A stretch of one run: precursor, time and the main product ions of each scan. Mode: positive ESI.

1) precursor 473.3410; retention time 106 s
[{282.277, 29} {313.273, 349} {393.239, 18} {407.333, 22} {424.365, 27} {426.359, 428} {436.282, 104} {454.292, 372} {473.344, 999}]

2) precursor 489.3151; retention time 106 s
[{313.273, 133} {393.244, 32} {426.356, 188} {436.280, 45} {454.291, 171} {473.344, 999} {489.315, 392}]

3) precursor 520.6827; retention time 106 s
[{104.107, 159} {124.999, 51} {184.073, 999} {313.272, 32} {426.354, 57} {454.291, 57} {459.247, 37} {460.258, 32} {461.253, 156} {473.343, 357} {478.331, 33} {485.264, 70} {489.318, 334} {496.337, 103} {497.342, 44} {502.329, 215} {504.344, 37} {518.318, 129}]

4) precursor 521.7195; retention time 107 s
[{86.098, 47} {104.108, 211} {125.000, 70} {184.074, 999} {258.111, 41} {339.290, 78} {445.271, 34} {504.346, 605}]

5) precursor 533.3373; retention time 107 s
[{104.108, 34} {124.999, 72} {184.073, 999} {339.288, 99} {445.268, 43} {485.264, 77} {504.344, 305} {522.353, 878} {523.357, 48} {533.343, 180}]

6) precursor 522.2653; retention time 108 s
[{86.098, 69} {104.108, 238} {125.000, 109} {184.073, 910} {258.110, 73} {339.289, 144} {445.271, 63} {504.344, 999} {520.689, 111}]

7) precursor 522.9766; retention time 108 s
[{86.098, 40} {104.108, 193} {105.111, 37} {125.000, 69} {184.073, 999} {185.076, 175} {339.289, 32} {340.292, 32} {504.343, 143} {505.348, 320}]

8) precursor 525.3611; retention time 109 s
[{104.106, 31} {124.999, 64} {184.073, 873} {185.076, 238} {186.077, 56} {340.292, 49} {504.345, 35} {505.348, 181} {507.352, 61} {522.355, 75} {523.357, 468} {525.364, 999}]

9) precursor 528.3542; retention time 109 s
[{104.107, 36} {184.073, 132} {185.076, 74} {186.077, 55} {339.289, 36} {387.290, 78} {469.289, 111} {505.345, 62} {507.347, 85} {510.296, 41} {522.358, 46} {523.358, 158} {525.362, 999} {528.361, 472}]

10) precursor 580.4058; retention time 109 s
[{184.073, 195} {504.345, 45} {522.355, 999} {554.359, 44} {572.370, 460} {580.406, 96}]

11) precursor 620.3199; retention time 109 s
[{184.073, 194} {504.276, 34} {504.348, 77} {522.354, 999} {560.306, 43} {572.371, 165} {580.361, 39} {580.405, 79} {620.324, 410}]

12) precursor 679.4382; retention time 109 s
[{184.072, 51} {339.221, 17} {475.211, 24} {504.273, 27} {504.344, 14} {522.354, 267} {560.305, 44} {572.370, 71} {580.406, 23} {619.186, 30} {619.202, 10} {619.435, 11} {620.321, 331} {620.391, 88} {620.439, 111} {679.436, 999}]

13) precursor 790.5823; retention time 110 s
[{133.085, 29} {177.111, 21} {522.351, 27} {591.357, 123} {620.322, 42} {620.438, 13} {679.437, 283} {773.559, 15} {788.051, 9} {790.587, 999}]

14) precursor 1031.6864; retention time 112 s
[{184.073, 62} {459.279, 225} {510.356, 151} {522.355, 181} {658.509, 999}]

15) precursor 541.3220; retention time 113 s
[{86.097, 61} {104.107, 575} {105.111, 48} {135.115, 59} {184.072, 430} {185.077, 55} {198.967, 57} {216.977, 67} {219.173, 174} {240.100, 110} {258.042, 39} {298.274, 999} {334.961, 39} {339.220, 195} {339.288, 249} {340.225, 62} {340.288, 71} {357.224, 40} {445.203, 45} {445.269, 86} {446.203, 43} {457.199, 46} {463.213, 70} {475.211, 374} {476.223, 71} {483.361, 133} {493.219, 38} {496.339, 54} {501.233, 83} {502.228, 34} {504.280, 294} {504.341, 833} {505.343, 162} {523.355, 109} {524.315, 58} {541.326, 187}]

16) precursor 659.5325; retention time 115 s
[{89.060, 92} {133.085, 349} {134.089, 70} {177.111, 208} {178.114, 49} {221.137, 59} {319.194, 66} {337.204, 204} {415.252, 301} {459.278, 672} {460.282, 999} {541.327, 44} {599.431, 200} {600.295, 40} {614.177, 68} {614.481, 939} {642.483, 180}]

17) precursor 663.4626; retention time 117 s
[{133.086, 15} {177.111, 19} {184.071, 21} {371.228, 161} {511.279, 80} {553.428, 19} {570.349, 123} {570.456, 404} {663.463, 999}]

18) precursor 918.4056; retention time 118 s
[{510.355, 154} {521.136, 39} {594.166, 67} {626.156, 26} {638.158, 35} {656.167, 802} {663.462, 92} {840.538, 304} {918.395, 999}]

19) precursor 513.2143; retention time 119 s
[{184.073, 83} {186.077, 31} {283.174, 59} {457.150, 362} {482.359, 999} {495.356, 31} {513.213, 133}]

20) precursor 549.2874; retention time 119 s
[{59.063, 39} {104.108, 96} {184.073, 614} {185.076, 126} {327.250, 31} {327.289, 76} {371.241, 60} {473.263, 999} {490.240, 55} {497.348, 40} {531.364, 233} {532.279, 80} {532.336, 986}]

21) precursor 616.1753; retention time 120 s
[{415.253, 9} {416.257, 16} {417.259, 18} {498.150, 15} {549.372, 21} {557.163, 123} {575.411, 281} {616.176, 999}]

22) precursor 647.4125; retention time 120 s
[{498.149, 37} {557.163, 236} {575.411, 36} {616.175, 999} {616.488, 128} {647.409, 110}]

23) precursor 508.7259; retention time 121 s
[{104.107, 56} {159.019, 31} {165.031, 163} {183.041, 151} {184.071, 73} {215.084, 36} {229.000, 360} {379.106, 76} {417.157, 35} {435.169, 999} {453.120, 46}]

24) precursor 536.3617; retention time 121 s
[{133.085, 48} {177.112, 58} {184.073, 110} {229.002, 90} {283.176, 35} {327.201, 476} {435.170, 221} {491.233, 60} {509.404, 85} {526.430, 999}]

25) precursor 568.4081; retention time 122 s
[{184.073, 244} {492.343, 57} {510.354, 999} {530.359, 60} {548.309, 55} {548.370, 466} {568.405, 85}]

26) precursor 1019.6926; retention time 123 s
[{184.073, 11} {492.342, 10} {510.354, 188} {532.338, 10} {591.385, 112} {613.458, 10} {1016.444, 6} {1019.702, 999}]

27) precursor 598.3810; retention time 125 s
[{184.073, 267} {435.241, 24} {487.359, 14} {510.352, 22} {511.358, 77} {536.366, 14} {538.343, 14} {580.374, 68} {594.300, 18} {594.374, 440} {598.386, 999}]

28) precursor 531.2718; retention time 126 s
[{119.086, 506} {133.065, 89} {147.019, 17} {235.147, 24} {263.127, 45} {307.118, 33} {321.028, 128} {377.092, 218} {397.202, 66} {411.179, 54} {433.153, 115} {472.289, 16} {489.217, 134} {506.242, 16} {531.274, 999}]

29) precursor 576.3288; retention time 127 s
[{88.113, 26} {119.086, 258} {133.065, 54} {263.128, 96} {307.117, 28} {397.201, 92} {411.179, 42} {531.274, 656} {576.331, 999}]

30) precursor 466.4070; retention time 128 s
[{133.085, 84} {177.112, 88} {195.120, 37} {239.148, 999} {346.219, 41} {421.352, 483} {433.157, 81} {438.378, 795} {466.410, 311}]

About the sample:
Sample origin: Mus musculus
Treatment: maternal Western diet plus BPA
Time: 10 months
Material: plasma
Dataset: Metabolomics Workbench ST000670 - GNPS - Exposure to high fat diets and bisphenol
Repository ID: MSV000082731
